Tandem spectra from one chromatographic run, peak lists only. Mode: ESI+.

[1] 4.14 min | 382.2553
```text
85.027	0.06
99.083	0.08
104.116	0.06
107.048	0.17
144.100	0.06
175.145	0.07
187.135	0.07
196.079	0.07
203.143	0.10
269.146	0.06
309.168	0.07
323.190	0.06
363.252	0.07
382.261	1.00
```

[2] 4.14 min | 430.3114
```text
93.067	0.05
99.079	0.05
110.073	0.04
135.081	0.04
142.939	0.04
145.051	0.04
189.167	0.08
203.183	0.04
225.184	0.04
249.185	0.06
255.211	0.05
428.247	0.07
428.301	1.00
430.314	0.21
```

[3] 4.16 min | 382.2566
```text
85.031	0.07
99.048	0.05
104.112	0.05
133.102	0.06
175.146	0.07
197.093	0.06
205.168	0.05
221.153	0.05
297.034	0.06
324.195	0.05
327.205	0.06
350.200	0.08
380.206	0.09
382.258	1.00
```

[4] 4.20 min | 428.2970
```text
85.028	0.26
91.060	0.18
99.080	0.30
109.089	0.16
123.081	0.15
127.081	0.15
133.104	0.15
144.101	0.15
159.118	0.16
161.063	0.16
162.116	0.15
189.163	0.23
395.283	0.19
428.302	1.00
```

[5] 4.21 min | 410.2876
```text
85.023	0.14
91.051	0.13
95.085	0.11
119.083	0.11
135.118	0.13
159.114	0.18
171.116	0.11
213.161	0.22
253.198	0.12
255.216	0.20
289.132	0.13
291.159	0.14
353.178	0.15
410.289	1.00
```

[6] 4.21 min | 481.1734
```text
190.955	0.40
225.121	0.22
329.176	0.63
347.185	0.30
365.197	0.49
427.147	0.49
443.139	0.58
445.154	0.84
446.165	0.26
461.153	0.38
463.169	0.98
479.165	0.23
479.281	0.44
481.177	1.00
```

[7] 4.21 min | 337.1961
```text
101.060	0.18
107.085	0.16
147.083	0.20
223.037	0.13
243.052	0.14
246.182	0.12
261.142	0.12
284.199	0.15
320.194	0.16
328.157	0.15
335.181	0.15
335.209	0.16
335.256	0.14
337.197	1.00
```

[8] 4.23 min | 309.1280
```text
93.070	0.07
99.040	0.05
101.038	0.05
153.094	0.06
156.999	0.05
167.111	0.06
171.078	0.07
196.124	0.06
199.147	0.06
213.115	0.05
275.196	0.06
291.190	0.06
293.210	0.08
309.130	1.00
```

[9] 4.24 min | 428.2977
```text
107.089	0.18
149.062	0.18
213.965	0.18
228.149	0.18
239.180	0.21
253.193	0.17
255.209	0.41
267.155	0.20
267.188	0.22
313.211	0.23
338.258	0.18
375.263	0.17
426.219	0.18
428.298	1.00
```

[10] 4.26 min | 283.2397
```text
81.070	0.37
97.064	0.17
97.101	0.23
133.101	0.42
145.102	0.20
147.119	0.19
159.115	0.16
161.128	0.17
173.137	0.35
199.147	0.24
201.159	0.17
244.127	0.15
255.085	0.16
283.244	1.00
```

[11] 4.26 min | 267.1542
```text
109.066	0.71
185.113	0.45
187.020	0.67
191.085	1.00
202.106	0.60
203.113	0.74
221.114	0.50
223.144	0.45
225.988	0.55
231.052	0.50
235.071	0.57
240.003	0.81
249.106	0.88
251.166	0.40
```

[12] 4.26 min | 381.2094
```text
99.074	0.43
108.081	0.48
133.102	0.65
139.080	0.44
159.117	0.61
163.147	0.49
165.170	0.44
173.133	0.45
195.175	0.63
205.160	0.71
223.168	0.50
283.243	1.00
285.247	0.40
379.247	0.43
```

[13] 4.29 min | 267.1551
```text
111.085	0.16
117.068	0.16
123.044	0.12
137.133	0.14
161.088	0.16
164.067	0.19
184.994	0.05
192.095	0.25
193.115	0.15
211.062	0.13
223.135	0.10
261.071	0.14
265.089	0.20
267.158	1.00
```

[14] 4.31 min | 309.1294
```text
139.066	0.05
171.110	0.06
183.094	0.05
202.115	0.05
213.162	0.06
235.099	0.05
242.131	0.06
243.092	0.07
291.202	0.07
296.136	0.06
297.127	0.07
307.156	0.07
307.191	0.06
309.129	1.00
```

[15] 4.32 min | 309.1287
```text
107.083	0.07
113.062	0.07
139.113	0.09
143.084	0.07
143.110	0.07
145.037	0.07
172.117	0.07
181.122	0.08
199.010	0.09
206.061	0.08
224.100	0.09
226.045	0.07
292.163	0.09
309.130	1.00
```

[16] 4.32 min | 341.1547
```text
77.005	0.11
106.033	0.10
116.046	0.12
125.098	0.15
126.100	0.10
149.099	0.10
163.033	0.11
168.101	0.10
213.147	0.10
247.077	0.13
265.174	0.10
311.139	0.15
339.127	0.10
341.159	1.00
```

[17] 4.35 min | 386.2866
```text
85.028	0.12
95.086	0.05
109.100	0.05
113.096	0.03
123.115	0.03
189.161	0.04
208.176	0.03
209.194	0.03
223.171	0.03
287.161	0.04
368.122	0.03
371.112	0.03
384.275	0.08
386.291	1.00
```

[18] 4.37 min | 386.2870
```text
85.030	0.18
107.085	0.11
123.119	0.11
125.094	0.07
127.113	0.07
135.113	0.08
143.084	0.07
144.101	0.07
189.161	0.09
207.179	0.08
227.068	0.08
311.218	0.12
384.276	0.14
386.291	1.00
```

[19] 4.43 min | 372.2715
```text
95.088	0.09
109.102	0.10
137.102	0.10
143.105	0.10
152.978	0.12
167.111	0.10
183.174	0.15
192.147	0.10
201.162	0.09
245.099	0.09
349.175	0.10
353.109	0.11
353.153	0.09
372.272	1.00
```

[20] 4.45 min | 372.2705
```text
95.085	0.15
109.102	0.19
127.079	0.14
145.049	0.14
151.149	0.14
187.058	0.15
193.137	0.17
199.153	0.16
255.208	0.25
273.102	0.16
336.959	0.15
353.178	0.19
370.254	0.20
372.272	1.00
```

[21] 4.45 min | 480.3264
```text
85.026	0.59
93.068	0.61
135.113	0.76
151.076	0.65
241.090	0.61
246.961	0.59
257.144	0.59
295.094	0.61
386.217	0.78
443.138	0.74
445.160	0.91
461.154	1.00
463.151	0.63
464.173	0.72
```

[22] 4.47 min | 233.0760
```text
124.059	0.24
133.097	0.21
163.108	0.22
172.048	0.23
195.001	0.15
214.005	0.27
215.161	0.19
216.055	0.20
217.077	0.17
217.108	0.15
233.078	1.00
```

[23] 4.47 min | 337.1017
```text
130.965	0.33
138.069	0.25
141.123	0.28
151.082	0.27
158.101	0.29
162.098	0.25
207.057	0.28
209.106	0.28
240.234	0.26
259.015	0.28
291.149	0.33
335.137	0.28
335.183	0.46
337.105	1.00
```

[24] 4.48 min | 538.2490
```text
113.966	0.27
225.106	0.26
263.971	0.28
266.101	0.24
286.984	0.24
287.153	0.24
337.098	0.33
340.169	0.27
467.228	0.26
502.223	0.77
522.233	0.32
535.319	0.80
536.331	0.52
538.250	1.00
```

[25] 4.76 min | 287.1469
```text
113.059	1.00
117.031	0.13
159.128	0.10
181.090	0.17
185.138	0.14
213.163	0.12
217.117	0.13
217.136	0.10
223.145	0.16
240.228	0.15
253.193	0.29
254.143	0.10
265.151	0.13
271.206	0.22
```

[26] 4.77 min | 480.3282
```text
91.053	0.08
99.081	0.06
105.073	0.06
167.145	0.06
187.107	0.06
234.101	0.06
240.232	0.06
253.111	0.06
278.131	0.06
421.254	0.07
422.002	0.06
465.299	0.06
478.316	0.07
480.334	1.00
```

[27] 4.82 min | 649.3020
```text
101.080	0.35
155.104	1.00
156.108	0.22
217.153	0.86
219.155	0.26
337.170	0.24
345.229	0.20
389.267	0.34
434.292	0.22
470.354	0.32
472.410	0.21
476.284	0.23
488.371	0.20
614.916	0.19
```

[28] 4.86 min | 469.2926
```text
85.035	0.40
119.117	0.44
121.129	0.40
135.147	0.61
233.237	0.42
241.157	0.39
251.254	0.85
311.219	0.37
414.389	0.53
432.399	0.45
433.408	0.49
450.415	1.00
460.375	0.52
467.367	0.53
```

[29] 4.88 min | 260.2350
```text
113.063	0.20
127.075	0.08
135.076	0.10
160.111	0.15
161.121	0.06
191.202	0.05
209.039	0.11
214.190	0.12
216.074	0.09
240.124	0.09
249.043	0.10
249.128	0.10
250.116	0.11
260.237	1.00
```

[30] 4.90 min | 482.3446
```text
144.097	0.71
145.049	0.94
173.166	0.69
183.065	0.65
186.936	0.79
195.096	1.00
229.152	0.85
235.135	0.83
237.112	0.79
256.133	0.67
346.191	0.69
404.186	0.67
448.182	0.62
479.879	0.90
```

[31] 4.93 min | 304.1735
```text
97.062	0.10
113.059	1.00
114.062	0.11
115.055	0.11
120.088	0.09
156.048	0.10
191.152	0.11
192.026	0.12
257.093	0.14
268.276	0.11
269.102	0.12
275.087	0.11
286.272	0.17
287.049	0.11
```

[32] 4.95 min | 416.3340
```text
111.080	0.22
187.137	0.22
195.101	0.28
200.104	0.25
209.096	0.24
237.188	0.24
237.225	0.27
283.188	0.23
339.196	0.30
357.982	0.23
371.691	0.25
399.068	0.26
414.315	0.41
416.338	1.00
```

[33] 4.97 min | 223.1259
```text
109.067	0.11
115.006	0.11
115.045	0.11
125.049	0.14
145.071	0.11
152.056	0.12
173.079	0.15
174.090	0.25
191.059	0.18
191.089	0.15
193.099	0.11
202.104	1.00
203.104	0.16
223.128	0.69
```

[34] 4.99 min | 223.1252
```text
121.097	0.10
125.056	0.14
145.061	0.11
151.053	0.13
154.076	0.08
173.082	0.12
174.093	0.24
178.122	0.08
189.164	0.10
202.104	0.49
203.109	0.20
203.860	0.08
208.067	0.09
223.126	1.00
```

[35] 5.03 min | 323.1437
```text
171.065	0.06
176.084	0.06
211.091	0.08
217.099	0.05
237.108	0.16
238.110	0.06
275.067	0.06
291.163	0.06
299.024	0.06
304.157	0.07
305.130	0.05
321.020	0.07
321.202	0.07
323.148	1.00
```

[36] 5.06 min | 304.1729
```text
113.059	1.00
114.049	0.09
114.064	0.12
186.006	0.10
186.131	0.09
189.151	0.10
194.063	0.10
230.075	0.10
266.209	0.09
267.055	0.09
270.938	0.09
277.053	0.10
287.144	0.11
297.151	0.10
```

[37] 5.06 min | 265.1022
```text
97.100	0.21
129.099	0.19
151.112	0.17
183.111	0.13
192.106	0.19
203.141	0.22
207.068	0.22
231.052	0.20
244.000	0.17
253.105	0.24
261.090	0.17
263.121	0.22
263.170	0.19
265.106	1.00
```

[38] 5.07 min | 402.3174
```text
95.085	0.17
103.032	0.16
110.107	0.18
145.048	0.35
195.104	0.17
205.201	0.16
222.140	0.18
248.158	0.18
283.162	0.16
305.148	0.20
330.093	0.20
339.168	0.16
353.177	0.16
402.322	1.00
```

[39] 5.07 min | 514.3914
```text
81.077	0.30
125.093	0.34
131.108	1.00
189.147	0.53
190.150	0.31
202.112	0.33
207.158	0.31
218.139	0.30
348.213	0.37
353.207	0.31
360.176	0.33
497.367	0.55
506.743	0.34
514.392	0.74
```

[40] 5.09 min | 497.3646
```text
85.068	0.34
95.081	0.33
117.091	0.36
131.106	1.00
133.167	0.32
175.134	0.59
189.149	0.56
210.028	0.42
222.119	0.51
223.142	0.34
244.115	0.33
317.175	0.39
495.127	0.51
495.352	0.54
```

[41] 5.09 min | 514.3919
```text
117.089	0.14
131.106	0.39
153.102	0.16
189.149	0.17
191.161	0.17
214.070	0.17
218.098	0.18
240.241	0.16
247.196	0.19
425.072	0.18
477.323	0.26
497.337	0.15
497.367	0.33
514.391	1.00
```

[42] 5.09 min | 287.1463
```text
96.078	0.12
113.059	1.00
114.054	0.11
114.972	0.09
123.117	0.11
139.106	0.14
151.146	0.13
217.082	0.15
221.224	0.11
240.229	0.13
268.265	0.13
269.268	0.14
275.154	0.11
285.207	0.13
```

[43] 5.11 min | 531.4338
```text
173.116	0.11
227.124	0.13
240.231	1.00
241.235	0.44
242.238	0.16
289.124	0.11
292.212	0.42
307.141	0.12
417.262	0.10
447.975	0.11
486.323	0.10
495.416	0.11
521.354	0.11
531.436	0.96
```

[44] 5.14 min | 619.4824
```text
169.084	0.05
240.232	1.00
241.234	0.25
256.181	0.05
265.083	0.05
279.172	0.05
380.264	0.41
381.268	0.09
387.240	0.05
390.944	0.05
428.273	0.05
487.325	0.06
617.362	0.11
619.490	0.75
```

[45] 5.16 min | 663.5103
```text
127.059	0.06
131.075	0.07
239.156	0.06
240.231	1.00
241.236	0.29
309.128	0.08
392.284	0.06
424.241	0.08
424.291	0.40
540.975	0.06
579.096	0.06
619.402	0.07
661.395	0.08
663.513	0.86
```

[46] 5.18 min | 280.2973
```text
81.070	0.07
109.100	0.07
124.082	0.07
137.098	0.07
147.119	0.09
156.170	0.08
167.026	0.07
183.203	0.09
190.097	0.09
241.239	0.07
245.230	0.07
255.225	0.09
259.109	0.10
280.301	1.00
```

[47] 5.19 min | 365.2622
```text
83.906	0.28
85.029	0.25
131.040	0.28
165.050	0.50
165.083	0.26
166.049	0.26
167.060	0.30
184.188	0.25
203.150	0.24
221.153	0.27
240.233	1.00
243.049	0.25
259.215	0.24
291.133	0.24
```

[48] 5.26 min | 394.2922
```text
149.138	0.21
182.051	0.17
191.177	0.12
202.129	0.12
249.072	0.12
314.179	0.13
328.175	0.16
333.213	0.20
371.082	0.15
377.168	0.14
379.194	0.15
392.154	0.16
392.250	0.17
394.296	1.00
```

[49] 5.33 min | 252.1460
```text
115.008	0.06
157.099	0.06
165.081	0.06
171.062	0.06
173.049	0.15
174.090	0.24
191.059	0.10
203.111	0.24
223.022	0.06
231.088	0.08
231.126	0.25
231.164	0.06
231.191	0.06
252.148	1.00
```

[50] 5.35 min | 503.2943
```text
111.083	0.11
123.041	0.07
127.115	0.08
171.081	0.08
207.051	0.09
300.113	0.09
303.174	0.08
305.171	0.10
315.193	0.09
442.164	0.08
500.227	0.08
500.356	0.08
501.243	0.09
503.299	1.00
```

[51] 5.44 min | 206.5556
```text
105.012	0.16
105.015	0.16
105.035	1.00
105.077	0.16
106.020	0.16
106.039	0.14
121.101	0.14
160.992	0.34
178.997	0.30
180.996	0.09
186.047	0.18
195.049	0.18
197.010	0.19
198.015	0.15
```

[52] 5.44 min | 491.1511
```text
115.074	0.21
183.143	0.15
210.074	0.19
276.119	0.21
287.215	0.17
302.243	0.16
334.096	0.65
335.102	0.17
343.163	0.15
389.078	0.17
471.272	0.16
488.331	1.00
488.376	0.21
489.339	0.89
```

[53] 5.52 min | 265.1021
```text
127.113	0.21
151.065	0.18
159.117	0.23
161.130	0.24
179.173	0.22
185.135	0.21
207.180	0.17
230.075	0.26
231.176	0.26
239.137	0.23
247.223	0.21
249.093	0.20
249.257	0.21
265.102	1.00
```

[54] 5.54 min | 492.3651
```text
99.078	0.08
109.098	0.08
125.060	0.08
133.103	0.12
157.154	0.10
184.070	0.08
211.140	0.08
275.246	0.08
305.089	0.08
338.274	0.08
341.865	0.08
359.874	0.08
490.310	0.09
492.367	1.00
```

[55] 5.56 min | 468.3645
```text
95.083	0.07
96.092	0.08
97.067	0.07
115.075	0.09
135.118	0.07
137.132	0.09
177.095	0.08
191.177	0.12
201.157	0.07
313.202	0.07
401.046	0.11
423.415	0.07
466.355	0.11
468.370	1.00
```

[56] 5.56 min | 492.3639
```text
144.098	0.11
157.055	0.12
208.107	0.11
212.070	0.12
240.238	0.11
249.188	0.11
319.170	0.11
341.207	0.12
375.171	0.12
379.205	0.11
485.234	0.11
489.345	0.12
490.338	0.10
492.370	1.00
```

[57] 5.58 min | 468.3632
```text
99.080	0.18
101.098	0.18
137.107	0.18
139.105	0.17
141.128	0.21
214.105	0.22
273.149	0.15
307.263	0.19
312.162	0.15
333.074	0.19
337.088	0.17
363.145	0.17
374.700	0.17
468.365	1.00
```

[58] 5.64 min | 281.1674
```text
124.126	0.08
141.121	0.08
154.079	0.09
165.025	0.09
174.091	0.18
203.109	0.27
204.116	0.09
221.147	0.09
231.095	0.11
232.133	0.09
252.158	0.09
260.148	0.12
263.206	0.10
281.171	1.00
```

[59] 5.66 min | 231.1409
```text
85.989	0.16
101.022	0.12
119.086	0.17
151.031	0.18
169.109	0.19
173.049	0.15
174.092	0.24
187.066	0.13
191.048	0.15
201.113	0.25
203.112	0.21
205.075	0.12
209.071	0.17
231.144	1.00
```

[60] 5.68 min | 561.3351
```text
228.101	0.08
245.111	0.08
266.134	0.08
270.083	0.08
333.161	0.08
349.153	0.08
419.102	0.09
449.295	0.09
466.274	0.11
527.231	0.09
553.350	0.08
558.306	0.08
559.318	0.11
561.340	1.00
```

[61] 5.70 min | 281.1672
```text
145.049	0.09
173.046	0.15
174.093	0.14
187.067	0.07
195.113	0.08
203.113	0.24
209.071	0.10
213.081	0.09
231.090	0.08
232.125	0.07
249.101	0.12
261.149	0.07
262.154	0.07
281.169	1.00
```

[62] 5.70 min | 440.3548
```text
101.097	0.16
103.040	0.17
115.111	0.47
117.093	0.18
133.085	0.24
135.104	0.15
144.101	0.16
147.119	0.18
173.154	0.36
195.125	0.20
423.333	1.00
423.423	0.15
424.325	0.39
440.351	0.26
```

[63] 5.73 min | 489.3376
```text
83.083	0.05
87.046	0.07
141.159	0.07
193.159	0.07
195.035	0.06
231.221	0.06
233.062	0.06
251.109	0.07
282.251	0.06
373.148	0.06
454.778	0.06
463.208	0.06
487.325	0.14
489.339	1.00
```

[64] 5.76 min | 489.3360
```text
93.068	0.06
97.092	0.10
209.134	0.06
214.128	0.06
283.175	0.07
296.156	0.06
309.126	0.06
345.157	0.06
357.151	0.06
429.253	0.08
454.107	0.05
466.979	0.08
473.244	0.07
489.338	1.00
```

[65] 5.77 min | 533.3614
```text
115.070	0.08
117.054	0.11
195.037	0.08
213.120	0.09
233.169	0.08
247.101	0.09
317.164	0.08
438.240	0.08
445.272	0.08
462.685	0.08
480.463	0.11
482.862	0.08
531.292	0.11
533.364	1.00
```

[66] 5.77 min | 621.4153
```text
123.116	0.09
125.098	0.10
161.063	0.09
177.113	0.09
195.121	0.16
254.106	0.09
319.032	0.10
341.165	0.10
410.911	0.10
459.318	0.12
461.290	0.09
605.358	0.14
619.388	0.27
621.419	1.00
```

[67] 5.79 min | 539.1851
```text
115.112	0.08
157.122	0.07
175.133	0.10
216.176	0.07
233.182	0.09
255.142	0.07
267.162	0.07
269.204	0.09
523.389	0.12
524.381	0.07
536.385	0.17
536.880	0.12
537.332	0.07
539.189	1.00
```

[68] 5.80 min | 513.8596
```text
89.059	0.59
134.087	0.70
149.061	1.00
187.072	0.63
189.111	0.63
213.121	1.00
214.084	0.63
223.147	0.65
293.216	0.91
304.683	0.81
346.175	0.65
371.234	0.61
402.358	0.65
511.893	0.65
```

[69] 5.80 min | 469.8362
```text
170.074	0.09
212.990	0.09
274.737	0.08
291.099	0.08
304.683	0.16
316.291	0.10
325.219	0.09
336.188	0.08
353.127	0.10
357.720	0.09
358.235	0.10
460.850	0.08
467.259	0.08
469.839	1.00
```

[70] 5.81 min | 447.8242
```text
89.061	0.07
174.119	0.04
239.215	0.04
258.142	0.05
282.319	0.12
353.731	0.05
372.341	0.06
388.244	0.06
416.372	0.04
424.239	0.06
436.817	0.04
445.315	0.39
446.316	0.19
447.830	1.00
```

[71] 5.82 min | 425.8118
```text
97.063	0.11
115.113	0.07
133.087	0.06
190.145	0.07
209.189	0.07
223.130	0.06
282.316	0.12
313.685	0.06
320.176	0.07
332.279	0.07
359.855	0.06
413.188	0.07
423.952	0.07
425.817	1.00
```

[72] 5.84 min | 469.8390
```text
101.098	0.04
119.085	0.07
133.084	0.04
269.302	0.05
282.314	0.06
282.742	0.06
308.199	0.05
346.295	0.04
357.715	0.05
358.338	0.04
374.323	0.06
447.003	0.05
459.349	0.06
469.842	1.00
```

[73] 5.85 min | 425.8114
```text
85.030	0.17
86.031	0.09
97.101	0.11
109.098	0.08
133.088	0.14
144.101	0.11
147.117	0.09
175.185	0.09
264.241	0.09
314.186	0.09
346.293	0.09
414.820	0.14
423.165	0.09
425.816	1.00
```

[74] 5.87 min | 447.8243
```text
102.089	0.08
177.111	0.08
190.141	0.09
246.145	0.08
251.735	0.09
261.158	0.10
266.125	0.09
278.198	0.10
282.313	0.17
370.367	0.10
388.339	0.10
445.314	0.26
446.318	0.16
447.829	1.00
```

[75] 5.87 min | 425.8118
```text
85.029	0.21
102.094	0.08
135.100	0.08
136.118	0.10
157.062	0.09
177.069	0.11
234.175	0.09
246.220	0.09
269.178	0.10
365.270	0.10
388.389	0.09
410.275	0.11
424.274	0.10
425.816	1.00
```

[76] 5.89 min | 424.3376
```text
85.030	0.09
102.090	0.04
124.089	0.04
131.034	0.05
138.126	0.04
168.109	0.04
237.122	0.05
269.178	0.04
402.363	0.06
407.303	0.04
408.828	0.04
414.823	0.05
416.201	0.06
424.341	1.00
```

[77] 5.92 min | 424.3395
```text
85.020	0.11
115.075	0.14
115.113	0.14
133.080	0.14
144.107	0.10
177.114	0.11
180.986	0.12
201.141	0.10
215.018	0.10
252.984	0.13
295.064	0.12
403.258	0.11
404.883	0.15
424.340	1.00
```

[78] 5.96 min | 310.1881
```text
133.054	0.05
174.089	0.16
187.064	0.06
202.103	0.04
203.113	0.44
205.081	0.04
209.069	0.05
213.083	0.04
231.092	0.10
232.131	0.12
249.099	0.12
289.135	0.10
307.146	0.06
310.190	1.00
```

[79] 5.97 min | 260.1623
```text
154.069	0.10
173.045	0.17
174.090	0.23
188.078	0.09
191.063	0.12
203.113	0.25
209.072	0.09
213.075	0.09
223.082	0.08
231.089	0.15
232.096	0.10
248.092	0.09
249.097	0.21
260.163	1.00
```

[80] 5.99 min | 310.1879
```text
174.093	0.23
187.061	0.06
189.041	0.05
203.111	0.16
209.065	0.06
223.109	0.06
231.091	0.05
232.129	0.08
234.135	0.07
249.100	0.10
289.136	0.07
291.197	0.05
307.140	0.08
310.190	1.00
```

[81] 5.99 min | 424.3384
```text
85.027	0.19
117.115	0.20
123.119	0.17
166.157	0.22
215.065	0.20
215.126	0.22
236.165	0.20
239.122	0.18
260.158	0.20
322.312	0.26
327.270	0.20
374.203	0.18
403.665	0.22
424.341	1.00
```

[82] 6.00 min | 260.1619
```text
85.107	0.06
142.064	0.06
145.071	0.07
173.046	0.07
174.094	0.21
199.148	0.05
203.110	0.15
209.120	0.07
213.081	0.06
222.137	0.06
232.095	0.08
247.080	0.08
249.102	0.17
260.164	1.00
```

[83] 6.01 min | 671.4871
```text
117.092	0.23
131.107	1.00
132.109	0.13
175.135	0.21
189.150	0.75
207.165	0.14
233.176	0.17
247.192	0.23
277.109	0.13
305.233	0.13
349.262	0.12
389.811	0.14
437.308	0.11
603.404	0.24
```

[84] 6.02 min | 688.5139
```text
109.058	0.12
131.108	0.36
135.049	0.10
173.155	0.13
189.148	0.16
239.148	0.11
247.188	0.12
251.046	0.11
251.191	0.11
461.762	0.12
671.500	0.13
672.504	0.11
686.382	0.11
688.517	1.00
```

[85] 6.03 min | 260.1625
```text
94.074	0.11
113.056	0.11
130.999	0.14
145.071	0.14
159.062	0.11
174.088	0.17
176.143	0.13
188.147	0.14
203.111	0.50
214.050	0.13
241.134	0.13
247.087	0.11
249.105	0.11
260.164	1.00
```

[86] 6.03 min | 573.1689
```text
87.045	0.30
125.096	0.31
133.084	0.31
160.990	0.30
163.094	0.29
178.120	0.32
197.012	0.35
223.136	0.48
233.082	0.60
269.227	0.29
365.139	1.00
366.141	0.34
485.366	0.30
570.904	0.85
```

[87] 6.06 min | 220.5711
```text
105.034	1.00
160.991	0.23
161.994	0.11
163.075	0.12
163.132	0.12
179.002	0.25
197.009	0.19
199.010	0.10
202.024	0.10
207.106	0.10
209.039	0.15
209.061	0.23
215.024	0.53
218.069	0.11
```

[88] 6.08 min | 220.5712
```text
105.033	1.00
105.071	0.18
160.995	0.35
163.076	0.21
192.938	0.22
197.010	0.43
198.016	0.20
199.918	0.20
209.060	0.40
209.165	0.24
215.023	0.99
215.053	0.26
217.032	0.18
218.080	0.20
```

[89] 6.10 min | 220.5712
```text
97.993	0.15
105.033	1.00
106.038	0.55
160.989	0.28
161.017	0.19
161.099	0.19
163.074	0.23
178.999	0.37
188.108	0.16
197.012	0.57
200.991	0.18
209.068	0.36
215.023	0.85
216.026	0.23
```

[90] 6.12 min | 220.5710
```text
105.033	1.00
105.051	0.35
155.963	0.30
161.989	0.23
164.974	0.27
166.993	0.23
178.999	0.29
180.999	0.26
197.011	0.63
197.155	0.24
209.066	0.36
212.985	0.24
215.022	0.71
219.041	0.27
```

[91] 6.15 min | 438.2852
```text
81.030	0.16
97.104	0.19
135.093	0.19
167.104	0.17
232.138	0.20
250.158	0.26
268.098	0.16
271.159	0.18
337.180	0.18
362.187	0.21
364.180	0.26
435.777	0.24
436.203	0.84
438.288	1.00
```

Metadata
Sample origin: Homo sapiens
MS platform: maXis
Preparation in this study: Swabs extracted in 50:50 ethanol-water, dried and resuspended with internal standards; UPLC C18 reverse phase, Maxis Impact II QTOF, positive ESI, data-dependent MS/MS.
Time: Week 4
Clinical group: healthy
Method: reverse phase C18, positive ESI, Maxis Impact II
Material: skin swab, armpit
Title: Lululemon clothes study
MassIVE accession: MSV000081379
